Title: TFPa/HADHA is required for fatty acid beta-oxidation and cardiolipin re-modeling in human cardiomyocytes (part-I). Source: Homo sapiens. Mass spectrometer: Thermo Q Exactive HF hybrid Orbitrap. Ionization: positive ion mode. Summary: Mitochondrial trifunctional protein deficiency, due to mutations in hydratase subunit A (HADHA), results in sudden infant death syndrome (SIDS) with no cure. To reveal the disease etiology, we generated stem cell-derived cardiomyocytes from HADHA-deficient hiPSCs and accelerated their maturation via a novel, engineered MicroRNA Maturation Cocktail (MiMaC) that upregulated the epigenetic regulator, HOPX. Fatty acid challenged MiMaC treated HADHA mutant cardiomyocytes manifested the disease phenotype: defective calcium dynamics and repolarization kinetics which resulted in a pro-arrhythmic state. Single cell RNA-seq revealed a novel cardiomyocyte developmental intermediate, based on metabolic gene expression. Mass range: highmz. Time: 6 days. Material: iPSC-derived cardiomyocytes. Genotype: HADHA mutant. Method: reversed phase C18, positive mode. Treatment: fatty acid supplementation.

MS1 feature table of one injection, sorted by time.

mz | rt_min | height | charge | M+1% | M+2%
1989.450 | 6.07 | 2.5e5 | - | - | -
1946.430 | 6.07 | 2.5e5 | - | - | -
1510.117 | 6.07 | 2.4e5 | 1 | 68 | -
1980.450 | 6.07 | 2.3e5 | - | - | -
1973.926 | 6.07 | 2.3e5 | - | - | -
1945.918 | 6.07 | 2.2e5 | - | - | -
1571.127 | 6.07 | 2.2e5 | 2 | 165 | -
1583.632 | 6.07 | 1.8e5 | 1 | 154 | -
1613.146 | 6.07 | 1.6e5 | - | - | -
1951.406 | 6.07 | 1.2e5 | - | - | -
1953.408 | 6.07 | 1.2e5 | - | - | -
1504.171 | 6.07 | 1.2e5 | 1 | 102 | -
1635.231 | 6.07 | 1.1e5 | - | - | -
1588.630 | 6.07 | 1.1e5 | - | - | -
1561.636 | 6.07 | 1.1e5 | - | - | -
1488.128 | 6.07 | 1.1e5 | - | - | -
1283.857 | 6.07 | 1.0e5 | 1 | 65 | -
1638.157 | 6.07 | 6.7e4 | - | - | -
1658.121 | 6.07 | 6.3e4 | - | - | -
1941.909 | 6.08 | 7.4e4 | - | - | -
1635.113 | 6.08 | 6.7e4 | - | - | -
1972.407 | 6.08 | 1.8e5 | - | - | -
1994.408 | 6.08 | 1.0e5 | 1 | 98 | -
1994.911 | 6.08 | 9.6e4 | - | - | -
1926.897 | 6.08 | 8.0e4 | - | - | -
1598.113 | 6.08 | 7.1e4 | - | - | -
1600.630 | 6.08 | 5.5e4 | - | - | -
1562.616 | 6.09 | 3.0e5 | 1 | 75 | 28
1958.430 | 6.09 | 2.3e5 | 1 | 98 | 109
1486.123 | 6.09 | 2.0e5 | 1 | 104 | -
1968.413 | 6.09 | 1.9e5 | - | - | -
1974.425 | 6.09 | 1.7e5 | - | - | -
1985.405 | 6.09 | 1.5e5 | 1 | 61 | -
1578.084 | 6.09 | 1.4e5 | - | - | -
1975.911 | 6.09 | 1.4e5 | - | - | -
1979.904 | 6.09 | 1.4e5 | 2 | 131 | -
1554.134 | 6.09 | 1.2e5 | 1 | 88 | -
1632.091 | 6.09 | 1.1e5 | 1 | 86 | 53
1988.905 | 6.09 | 9.1e4 | - | - | -
1927.395 | 6.09 | 8.1e4 | 1 | 84 | -
1552.621 | 6.09 | 7.6e4 | - | - | -
1590.602 | 6.09 | 7.4e4 | - | - | -
1560.622 | 6.09 | 7.0e4 | - | - | -
1445.059 | 6.09 | 4.0e4 | - | - | -
1621.619 | 6.09 | 3.9e4 | - | - | -
1489.124 | 6.09 | 3.5e4 | - | - | -
1971.904 | 6.10 | 2.1e5 | 1 | 92 | -
1586.622 | 6.10 | 1.4e5 | 2 | 136 | -
1573.121 | 6.10 | 1.4e5 | 2 | 144 | -
1951.905 | 6.10 | 1.1e5 | 1 | 100 | -
1940.408 | 6.10 | 1.1e5 | 1 | 88 | 85
1997.412 | 6.10 | 6.5e4 | - | - | -
1541.318 | 6.10 | 6.4e4 | - | - | -
1540.363 | 6.10 | 5.7e4 | 1 | 120 | -
1998.877 | 6.10 | 5.6e4 | - | - | -
1610.623 | 6.10 | 4.5e4 | 1 | 124 | -
1606.074 | 6.10 | 2.5e5 | 1 | 101 | 46
1610.114 | 6.10 | 2.3e5 | 1 | 115 | -
1548.122 | 6.10 | 1.9e5 | 1 | 78 | -
1957.895 | 6.10 | 1.8e5 | 1 | 151 | -
1610.212 | 6.10 | 1.8e5 | - | - | -
1967.904 | 6.10 | 1.7e5 | - | - | -
1576.624 | 6.10 | 1.5e5 | - | - | -
1946.395 | 6.10 | 1.4e5 | 2 | 169 | -
1934.891 | 6.10 | 1.3e5 | 1 | 130 | -
1935.411 | 6.10 | 1.3e5 | 2 | 131 | -
1921.889 | 6.10 | 1.2e5 | 2 | 131 | -
1932.887 | 6.10 | 1.1e5 | 2 | 135 | -
1943.897 | 6.10 | 9.6e4 | 2 | 129 | -
1931.401 | 6.10 | 9.5e4 | 1 | 99 | -
1991.394 | 6.10 | 9.4e4 | - | - | -
1985.904 | 6.10 | 9.4e4 | 1 | 109 | -
1992.891 | 6.10 | 8.9e4 | - | - | -
1989.405 | 6.10 | 8.8e4 | - | - | -
1911.394 | 6.10 | 8.8e4 | 1 | 77 | -
1978.402 | 6.10 | 8.3e4 | 2 | 155 | -
1928.904 | 6.10 | 7.6e4 | 1 | 92 | -
1914.393 | 6.10 | 7.3e4 | 1 | 71 | -
1599.110 | 6.10 | 7.3e4 | - | - | -
1632.193 | 6.10 | 7.3e4 | - | - | -
1554.616 | 6.10 | 7.2e4 | 2 | 151 | -
1395.870 | 6.10 | 5.8e4 | 1 | 75 | -
1581.630 | 6.10 | 5.7e4 | - | - | -
1557.625 | 6.10 | 5.5e4 | - | - | -
1546.630 | 6.10 | 5.3e4 | - | - | -
1428.106 | 6.10 | 5.1e4 | - | - | -
1204.777 | 6.10 | 4.5e4 | - | - | -
1618.206 | 6.10 | 4.4e4 | - | - | -
1632.611 | 6.10 | 3.7e4 | 2 | 258 | -
1939.904 | 6.11 | 1.1e5 | - | - | -
1548.599 | 6.11 | 1.0e5 | 1 | 90 | -
1911.894 | 6.11 | 9.3e4 | 1 | 74 | 66
1585.620 | 6.11 | 7.8e4 | - | - | -
1547.614 | 6.11 | 6.2e4 | - | - | -
1529.611 | 6.11 | 4.0e4 | - | - | -
1553.605 | 6.11 | 3.8e4 | - | - | -
1559.598 | 6.11 | 7.4e4 | 1 | 75 | 103
1975.388 | 6.11 | 6.5e4 | 1 | 158 | -
1929.414 | 6.11 | 6.0e4 | - | - | -
1600.046 | 6.11 | 5.8e4 | - | - | -
